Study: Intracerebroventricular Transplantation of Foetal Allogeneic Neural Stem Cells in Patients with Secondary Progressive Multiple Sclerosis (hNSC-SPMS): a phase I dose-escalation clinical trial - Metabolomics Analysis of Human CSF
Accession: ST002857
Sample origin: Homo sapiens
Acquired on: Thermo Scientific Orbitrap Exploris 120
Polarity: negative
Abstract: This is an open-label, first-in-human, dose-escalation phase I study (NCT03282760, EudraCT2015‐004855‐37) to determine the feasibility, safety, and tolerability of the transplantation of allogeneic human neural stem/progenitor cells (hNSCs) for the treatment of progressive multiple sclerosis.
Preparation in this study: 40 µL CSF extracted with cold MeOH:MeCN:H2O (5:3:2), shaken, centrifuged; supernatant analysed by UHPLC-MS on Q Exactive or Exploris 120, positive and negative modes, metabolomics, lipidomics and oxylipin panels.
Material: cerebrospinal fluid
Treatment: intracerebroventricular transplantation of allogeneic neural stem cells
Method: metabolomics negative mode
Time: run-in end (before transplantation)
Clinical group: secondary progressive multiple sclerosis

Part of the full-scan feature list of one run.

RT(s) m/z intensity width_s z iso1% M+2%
80 204.0264 9.3e4 36 - - -
80 302.0272 6.2e4 15 - - -
81 98.0248 2.0e5 5 - - -
81 91.0221 1.3e5 3 - - -
81 114.9341 8.1e4 28 - - -
81 109.0408 7.4e4 20 - - -
81 334.9770 8.1e4 36 - - -
81 117.0044 7.9e4 23 - - -
81 189.0075 2.9e5 20 1 8 -
81 343.0372 1.8e5 28 - - -
81 303.0242 8.3e4 15 - - -
82 93.0207 1.3e5 6 - - -
82 236.9923 3.4e5 32 1 14 -
83 172.9942 2.1e5 2 - - -
83 98.0248 2.1e5 4 - - -
83 117.9287 1.7e5 9 - - -
83 86.0248 1.1e5 39 - - -
83 184.0102 9.4e4 25 - - -
83 117.0194 6.9e4 50 - - -
84 238.9898 6.1e4 27 - - -
84 74.0248 2.4e5 24 - - -
84 103.0401 2.3e5 25 - - -
84 172.9942 2.0e5 2 - - -
85 96.9601 1.9e5 9 - - -
85 97.0408 8.4e4 7 - - -
86 91.0221 1.3e5 2 - - -
87 98.0248 1.9e5 2 - - -
87 117.9287 1.8e5 6 - - -
88 93.0207 1.2e5 7 - - -
88 91.0221 1.2e5 6 - - -
89 96.9601 1.6e5 2 - - -
91 98.0248 1.9e5 3 1 8 -
91 85.0044 6.8e4 36 - - -
91 117.9287 1.7e5 1 - - -
92 193.9632 8.2e4 27 - - -
93 117.9287 1.6e5 10 - - -
93 116.9725 1.3e5 9 - - -
94 92.9281 1.0e5 12 - - -
94 174.9925 1.8e5 52 1 8 -
94 271.9405 7.0e4 38 - - -
96 189.0075 2.4e5 3 - - -
96 97.0408 8.2e4 7 - - -
97 91.0221 1.1e5 4 - - -
98 170.8333 1.6e5 4 - - -
98 98.0248 2.3e5 8 - - -
98 97.0408 8.3e4 2 - - -
99 170.8333 1.6e5 4 1 8 -
99 91.0221 1.2e5 4 - - -
99 86.0248 1.0e5 16 - - -
99 99.0200 6.2e4 34 - - -
99 116.9725 1.2e5 10 - - -
99 92.9281 1.2e5 8 - - -
99 113.0357 7.1e4 23 - - -
100 98.0248 1.9e5 3 - - -
100 121.0296 6.4e4 51 - - -
101 74.0248 2.3e5 15 - - -
102 75.0088 2.5e5 9 - - -
103 317.9768 1.8e5 11 - - -
103 284.0294 7.6e4 4 1 22 -
104 365.0317 1.0e5 6 - - -
104 351.0160 8.3e4 6 - - -
104 97.0408 7.4e4 9 - - -
104 303.9612 6.7e4 14 - - -
104 316.9790 1.2e5 12 - - -
104 285.0262 1.1e5 8 - - -
104 283.0287 6.6e5 9 - - -
104 102.9569 1.1e5 7 - - -
104 95.0251 7.0e4 59 - - -
105 202.0289 3.8e5 9 1 5 -
105 269.0130 3.1e5 9 1 15 18
105 199.0071 1.1e5 1 - - -
105 134.0473 2.8e5 1 - - -
105 172.9942 2.5e5 20 - - -
105 189.0074 2.7e5 12 - - -
105 98.0248 1.5e5 12 - - -
105 299.0064 1.9e5 8 - - -
105 241.0831 1.4e5 1 - - -
105 247.1188 1.2e5 1 - - -
105 91.0221 1.2e5 4 - - -
105 359.0147 1.2e5 15 - - -
105 277.0597 1.1e5 1 - - -
105 254.9973 9.7e4 8 - - -
105 284.9907 8.7e4 6 - - -
105 163.0252 7.7e4 1 - - -
105 344.9991 7.2e4 6 - - -
106 202.9874 5.7e5 16 1 6 -
106 220.9602 1.5e5 26 - - -
106 238.9688 1.1e5 52 - - -
106 240.9694 6.3e4 19 - - -
106 201.1132 8.9e4 2 - - -
106 165.0193 6.9e4 1 - - -
106 221.9580 2.5e5 44 - - -
106 151.0432 2.0e5 2 - - -
106 106.0411 1.3e5 3 - - -
106 345.0942 1.2e5 1 - - -
106 271.0701 9.7e4 1 - - -
106 188.9718 8.0e4 9 - - -
106 375.1661 7.7e4 1 - - -
107 85.0295 1.8e5 1 - - -
107 91.0221 1.5e5 2 - - -
107 174.9547 1.1e5 44 - - -
107 158.9391 1.1e5 10 - - -
107 430.0328 3.1e5 1 - - -
107 157.0871 4.9e5 2 1 8 -
107 261.1344 2.7e5 1 - - -
107 213.9638 1.7e5 1 - - -
107 126.9051 1.7e5 8 - - -
107 101.0608 1.1e5 66 - - -
107 212.0484 5.3e5 1 - - -
107 177.9682 2.8e5 28 - - -
107 214.0455 1.5e5 1 - - -
107 227.0408 1.4e5 1 - - -
107 360.2392 9.9e4 1 - - -
107 151.0402 9.8e4 1 - - -
107 163.8403 8.3e4 4 - - -
108 236.9713 7.5e5 49 - - -
108 178.0669 2.2e5 1 2 17 -
108 207.0121 2.1e5 1 - - -
108 169.0170 1.3e5 1 - - -
108 171.0483 9.6e4 2 - - -
108 182.0095 8.6e4 1 - - -
108 357.1411 6.2e4 1 - - -
108 233.0766 1.2e6 1 - - -
108 168.9894 8.7e5 1 - - -
108 186.0561 4.8e5 1 - - -
108 212.9792 4.2e5 1 - - -
108 227.0413 3.3e5 1 - - -
108 149.0096 2.7e5 1 - - -
108 215.1289 2.6e5 1 - - -
108 168.0197 2.3e5 1 - - -
108 213.0256 1.8e5 1 - - -
108 287.1500 1.3e5 1 - - -
108 169.0870 1.3e5 2 - - -
108 183.0047 1.2e5 1 - - -
108 159.1027 4.6e5 1 - - -
108 183.1027 4.3e5 1 1 8 -
108 185.0747 3.1e5 1 - - -
108 165.0557 1.4e5 1 - - -
108 221.0819 1.3e6 1 - - -
108 214.1449 4.4e5 1 - - -
108 192.0826 2.6e5 1 - - -
108 91.0220 1.4e5 2 - - -
108 203.1289 7.7e4 2 - - -
108 275.1500 7.5e4 1 - - -
109 162.0197 2.2e5 1 - - -
109 417.2131 1.7e5 1 - - -
109 213.1132 8.0e4 2 - - -
109 236.0962 5.8e5 1 - - -
109 301.1657 3.5e5 1 - - -
109 205.0721 1.7e5 1 - - -
109 234.0644 1.2e5 1 - - -
109 353.1180 9.9e4 2 - - -
109 239.1288 9.6e4 2 - - -
109 257.1394 9.5e4 5 - - -
109 269.1396 8.2e4 3 - - -
109 225.0076 1.4e6 1 - - -
109 148.0404 7.5e5 1 - - -
109 241.0726 7.3e5 1 2 25 -
109 253.1445 6.9e5 1 1 20 -
109 149.0608 4.4e5 1 - - -
109 229.1445 3.5e5 1 - - -
109 115.0765 3.3e5 2 - - -
109 278.9949 3.3e5 1 - - -
109 101.0244 3.1e5 36 - - -
109 173.1183 3.0e5 2 - - -
109 245.1394 2.4e5 1 - - -
109 226.0072 1.9e5 1 - - -
109 359.1711 1.5e5 1 - - -
109 313.1658 6.4e4 8 - - -
110 431.2287 6.6e5 1 - - -
110 249.0779 4.0e5 1 - - -
110 497.1675 3.9e5 1 - - -
110 289.1657 1.0e5 1 - - -
110 228.1605 1.1e6 1 - - -
110 255.0878 5.6e5 1 - - -
110 132.8678 2.4e5 1 - - -
110 163.0252 2.3e5 1 - - -
110 225.1132 2.0e5 1 - - -
110 241.1445 1.9e5 2 - - -
110 371.1897 1.4e5 1 - - -
110 207.1027 1.1e5 1 - - -
110 157.0690 1.0e5 3 - - -
110 153.1033 8.6e4 1 - - -
110 162.0456 3.8e5 1 - - -
110 180.0561 3.7e5 1 - - -
110 285.1263 2.4e5 1 - - -
110 215.0331 1.4e5 1 - - -
110 93.0013 1.2e5 3 - - -
110 303.1449 1.1e5 2 - - -
110 235.1008 1.0e5 3 - - -
110 207.0513 1.0e5 1 - - -
110 197.1183 7.3e4 4 - - -
110 87.0088 1.6e5 33 - - -
110 209.0819 1.5e5 2 - - -
110 96.9601 1.3e5 14 - - -
110 321.0683 1.3e5 6 - - -
110 185.0819 1.3e5 4 - - -
110 219.0877 9.2e4 2 - - -
110 113.0245 8.6e4 22 - - -
110 307.0526 6.4e4 5 - - -
110 277.0753 6.2e4 4 - - -
111 167.0201 1.3e6 1 - - -
111 285.1344 8.1e5 1 1 15 -
111 228.0409 6.0e5 1 - - -
111 369.1741 2.1e5 1 - - -
111 175.0796 1.6e5 4 - - -
111 94.9806 1.4e5 1 - - -
111 373.1867 6.4e4 4 - - -
111 289.1294 6.2e4 4 - - -
111 243.1601 1.3e6 1 - - -
111 479.1605 1.9e5 2 - - -
111 211.0612 1.6e5 1 - - -
111 237.0441 1.5e5 2 - - -
111 255.1602 8.5e4 2 - - -
111 509.2162 8.0e5 1 - - -
111 162.0560 3.4e5 1 - - -
111 689.2352 3.3e5 1 1 42 -
111 300.0435 2.8e5 4 - - -
111 249.1529 1.8e5 1 - - -
111 136.8632 1.3e5 2 - - -
111 225.1245 1.0e5 1 - - -
111 507.1087 7.3e4 1 - - -
111 163.0765 6.2e4 2 - - -
111 201.1132 2.0e5 1 - - -
111 91.0221 1.9e5 3 - - -
111 263.0597 1.4e5 2 - - -
111 507.1216 1.4e5 10 - - -
111 356.0163 1.2e5 6 - - -
111 211.1339 1.1e5 4 - - -
111 223.1006 8.2e4 4 - - -
111 231.0876 7.3e4 2 - - -
111 303.1813 7.0e4 2 - - -
112 185.1183 9.0e5 1 1 12 -
112 175.0616 6.1e5 1 - - -
112 355.0287 1.3e5 2 - - -
112 177.0953 1.1e5 3 - - -
112 381.0475 9.9e4 4 - - -
112 267.1602 7.6e4 2 - - -
112 381.1018 7.3e4 5 - - -
112 380.0506 6.9e4 3 - - -
112 377.0760 6.7e4 4 - - -
112 317.0470 6.4e4 4 - - -
112 221.0671 8.8e5 6 - - -
112 353.0316 2.3e5 3 - - -
112 377.0217 1.6e5 5 - - -
112 297.1343 1.5e5 2 - - -
112 343.1397 7.7e4 2 - - -
112 329.1094 6.7e4 5 - - -
112 300.1024 7.2e5 6 - - -
112 132.8679 5.2e5 2 - - -
112 201.1496 3.2e5 2 1 14 -
112 103.0401 3.1e5 25 - - -
112 345.0498 1.6e5 9 - - -
112 267.0725 1.5e5 5 - - -
112 245.0932 7.7e4 1 - - -
112 291.1450 7.3e4 2 - - -
112 317.1607 7.1e4 3 - - -
112 99.0088 6.7e4 10 - - -
112 149.0096 3.5e5 1 - - -
112 271.1187 1.9e5 1 - - -
112 482.2613 1.7e5 1 - - -
112 182.0354 1.5e5 1 - - -
112 355.0184 9.5e4 6 - - -
112 257.1758 8.4e4 4 - - -
112 257.1031 7.4e4 4 - - -
112 508.1220 6.2e4 4 - - -
113 301.0957 7.3e5 6 - - -
113 241.0812 3.3e5 5 - - -
113 121.0295 3.2e5 4 - - -
113 321.0808 2.7e5 6 - - -
113 281.0882 1.8e5 6 - - -
113 278.0507 1.5e5 5 - - -
113 310.1636 1.5e5 1 - - -
113 324.1793 1.5e5 1 - - -
113 141.0921 1.3e5 1 - - -
113 143.0714 9.7e4 42 - - -
113 403.2337 8.4e4 1 - - -
113 122.0247 6.4e4 4 - - -
113 129.0921 8.4e5 1 - - -
113 443.1415 5.9e5 5 1 22 13
113 286.0826 4.0e5 6 - - -
113 253.1445 3.6e5 1 - - -
113 307.0651 1.4e5 4 - - -
113 71.0139 1.1e5 62 - - -
113 237.1167 1.1e5 2 - - -
113 283.1552 1.1e5 2 - - -
113 327.1636 9.7e4 2 - - -
113 209.1548 8.5e4 1 - - -
113 222.0704 7.7e4 5 - - -
113 367.0317 7.4e4 4 - - -
113 269.1394 7.2e4 3 - - -
113 307.1039 1.1e6 1 1 6 -
113 225.0076 5.6e5 2 - - -
113 297.0751 5.1e5 1 - - -
113 262.0979 3.0e5 1 - - -
113 323.1165 1.3e5 1 - - -
113 587.3074 1.3e5 2 - - -
113 329.2335 7.8e4 3 - - -
113 333.1555 6.9e4 2 - - -
113 387.2025 6.3e4 4 - - -
114 300.0982 7.4e5 6 1 27 -
114 243.1602 2.6e5 1 - - -
114 225.1497 2.4e5 1 - - -
114 136.8631 1.9e5 2 - - -
114 338.0602 1.2e5 6 - - -
114 162.1037 6.3e4 3 - - -
114 162.0197 9.0e4 3 - - -
114 267.1239 8.3e4 2 - - -
114 199.1340 3.0e5 2 - - -
114 136.0166 2.9e5 1 - - -
114 233.0462 9.9e4 3 - - -
114 254.9977 3.8e5 1 - - -
114 302.0733 3.4e5 5 - - -
114 194.9059 3.1e5 1 - - -
114 94.9251 1.9e5 6 - - -
114 104.9539 1.1e5 4 - - -
114 353.8963 1.0e5 1 - - -
114 273.0751 9.9e4 8 - - -
114 117.0557 7.6e4 6 - - -
114 68.9958 7.1e4 3 - - -
115 207.1058 8.5e5 12 - - -
115 112.9856 8.4e5 12 - - -
115 276.0538 4.5e5 5 - - -
115 182.9886 3.8e5 2 - - -
115 339.0028 3.2e5 5 1 15 -
115 283.1039 2.7e5 11 - - -
115 102.9568 2.3e5 7 - - -
115 279.0482 1.3e5 6 - - -
115 470.2609 9.6e4 1 - - -
115 341.1794 8.4e4 2 - - -
115 163.8403 8.0e4 6 - - -
115 82.9542 7.5e4 8 - - -
115 80.9168 5.0e5 7 - - -
115 210.0327 1.2e5 1 - - -
115 269.2123 8.3e4 14 - - -
115 181.0870 7.2e4 6 - - -
115 301.0057 9.3e5 1 - - -
115 301.0600 8.3e5 1 - - -
115 278.0151 3.8e5 1 - - -
115 373.0452 3.0e5 2 - - -
115 288.0437 2.9e5 1 - - -
115 244.0353 2.6e5 1 - - -
115 135.0452 2.5e5 3 - - -
115 156.9909 2.5e5 14 - - -
115 302.0052 2.3e5 2 - - -
115 313.1145 2.2e5 9 - - -
115 289.0413 2.1e5 1 - - -
115 329.1970 1.9e5 2 1 22 -
115 375.0245 1.9e5 1 - - -
115 315.0578 1.4e5 2 - - -
115 303.0025 1.4e5 2 - - -
115 118.9695 7.6e4 15 - - -
116 150.0091 1.4e6 1 - - -
116 91.0221 4.7e5 2 - - -
116 353.0135 4.6e5 2 1 21 43
116 309.1380 4.5e5 1 - - -
116 212.0460 4.1e5 1 - - -
116 201.0176 2.2e5 1 - - -
116 235.1190 1.9e5 1 - - -
116 309.1531 1.3e5 2 - - -
116 371.0658 9.8e4 2 - - -
116 93.0014 8.5e4 3 - - -
116 641.0906 8.1e4 16 - - -
116 129.9758 7.9e4 5 - - -
116 297.0751 8.9e5 1 - - -
116 116.9725 2.2e5 14 - - -
116 167.8361 1.2e5 2 - - -
116 165.8374 1.2e5 3 - - -
116 155.0714 9.6e4 9 - - -
116 209.0043 9.2e4 5 - - -
116 111.0452 8.9e4 3 - - -
116 134.0346 6.7e4 5 - - -
116 262.0979 7.1e5 1 - - -
116 126.9647 6.9e5 12 - - -
116 237.0620 4.8e5 1 - - -
116 359.0655 4.6e5 8 1 13 -
116 601.3231 2.9e5 1 1 45 -
116 253.0933 2.6e5 10 - - -
116 177.0408 1.9e5 2 - - -
116 169.0869 1.6e5 2 - - -
116 193.0870 1.5e5 1 - - -
116 593.1223 1.5e5 13 - - -
116 238.0980 1.2e5 6 - - -
116 315.1451 1.2e5 2 - - -
116 238.1017 1.1e5 7 - - -
116 335.0212 1.0e5 5 - - -
116 124.0404 7.9e4 6 - - -
116 358.9935 7.1e4 3 - - -
117 300.0256 9.6e5 2 - - -
117 301.0232 5.3e5 2 - - -
117 181.0358 4.9e5 1 - - -
117 227.0412 3.4e5 1 - - -
117 144.0455 3.0e5 2 - - -
117 166.9937 2.2e5 7 - - -
117 365.1403 1.8e5 1 - - -
117 375.1660 1.8e5 1 - - -
117 280.0121 1.6e5 3 - - -
117 167.0201 1.3e5 3 - - -
117 317.0370 1.2e5 3 - - -
117 522.1376 1.2e5 4 - - -
